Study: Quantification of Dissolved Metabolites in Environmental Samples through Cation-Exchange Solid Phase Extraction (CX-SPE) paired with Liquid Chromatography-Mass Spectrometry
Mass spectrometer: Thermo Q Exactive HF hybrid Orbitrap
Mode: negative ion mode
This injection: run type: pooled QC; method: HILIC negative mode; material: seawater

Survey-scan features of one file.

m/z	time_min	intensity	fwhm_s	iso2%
143.034	5.60	1.1e5	102	-
117.055	5.60	9.4e4	14	-
94.962	5.60	4.7e4	40	-
108.021	5.60	4.5e4	10	-
503.208	5.60	3.4e4	9	-
184.007	5.62	6.1e4	13	-
241.218	5.62	5.3e4	13	-
392.997	5.62	3.5e4	54	-
173.083	5.63	1.6e5	5	-
89.013	5.63	9.3e4	7	-
94.997	5.63	4.5e4	63	-
108.995	5.63	4.0e4	8	-
386.183	5.63	3.5e4	11	-
229.063	5.65	7.7e4	75	-
61.006	5.65	4.2e4	10	-
194.004	5.65	4.0e4	6	-
187.007	5.66	1.5e5	10	-
313.932	5.66	1.1e5	11	-
265.149	5.68	7.5e4	77	-
78.973	5.68	4.4e4	92	-
261.114	5.68	3.7e4	13	-
228.070	5.68	3.3e4	12	-
103.039	5.69	2.6e5	16	-
167.053	5.69	1.2e5	8	-
206.163	5.69	8.1e4	131	-
61.027	5.69	5.5e4	11	-
228.089	5.71	7.3e4	28	-
100.003	5.71	4.3e4	24	-
187.081	5.71	4.1e4	18	-
170.046	5.71	3.4e4	7	-
138.940	5.71	3.3e4	12	-
200.094	5.73	1.2e5	19	-
98.035	5.73	8.0e4	21	-
84.027	5.73	6.3e4	23	-
258.922	5.73	5.1e4	32	-
187.073	5.73	5.0e4	20	-
99.055	5.73	4.2e4	21	-
132.020	5.73	3.8e4	15	-
157.012	5.73	3.6e4	43	-
134.020	5.73	3.3e4	11	-
90.009	5.74	2.4e5	6	-
93.008	5.74	2.0e5	6	-
97.040	5.74	1.6e5	23	-
135.056	5.74	1.4e5	6	-
133.040	5.74	9.5e4	21	-
84.019	5.74	8.4e4	22	-
92.033	5.74	7.5e4	19	-
120.019	5.74	7.2e4	23	-
204.089	5.74	7.1e4	6	-
176.057	5.74	5.6e4	26	-
227.140	5.74	5.2e4	8	-
251.105	5.74	4.7e4	30	-
68.024	5.74	4.4e4	12	-
119.048	5.74	4.4e4	10	-
252.101	5.74	4.2e4	18	-
158.035	5.74	3.8e4	26	-
82.960	5.74	3.8e4	12	-
170.072	5.74	3.5e4	7	-
89.013	5.76	1.3e5	17	-
125.899	5.76	6.0e4	17	-
129.055	5.77	8.4e4	123	-
212.018	5.77	5.4e4	25	-
123.067	5.79	1.9e5	12	-
84.044	5.79	6.5e4	13	-
138.030	5.79	5.8e4	31	-
179.057	5.79	4.8e4	43	-
180.078	5.79	3.7e4	6	-
108.056	5.80	2.3e5	11	-
177.078	5.80	2.2e5	11	-
175.062	5.80	2.1e5	11	-
134.072	5.80	2.0e5	11	-
173.083	5.80	2.0e5	12	-
146.072	5.80	1.9e5	17	-
162.067	5.80	1.9e5	17	-
144.056	5.80	1.9e5	12	-
189.078	5.80	1.9e5	17	-
108.019	5.80	1.8e5	11	-
116.024	5.80	1.7e5	17	-
184.062	5.80	1.3e5	28	-
190.073	5.80	1.3e5	17	-
161.046	5.80	1.2e5	12	-
79.029	5.80	1.1e5	7	-
188.094	5.80	1.0e5	21	-
183.067	5.80	1.0e5	17	-
160.062	5.80	9.9e4	22	-
191.094	5.80	9.4e4	21	-
107.037	5.80	9.3e4	18	-
135.030	5.80	9.3e4	15	-
146.035	5.80	9.3e4	18	-
188.057	5.80	9.2e4	18	-
148.062	5.80	9.1e4	12	-
119.024	5.80	8.7e4	18	-
142.040	5.80	8.1e4	16	-
94.040	5.80	7.9e4	23	-
158.072	5.80	7.8e4	18	-
151.062	5.80	7.7e4	35	-
93.045	5.80	7.3e4	6	-
161.035	5.80	6.9e4	20	-
147.030	5.80	6.2e4	13	-
199.062	5.80	5.3e4	16	-
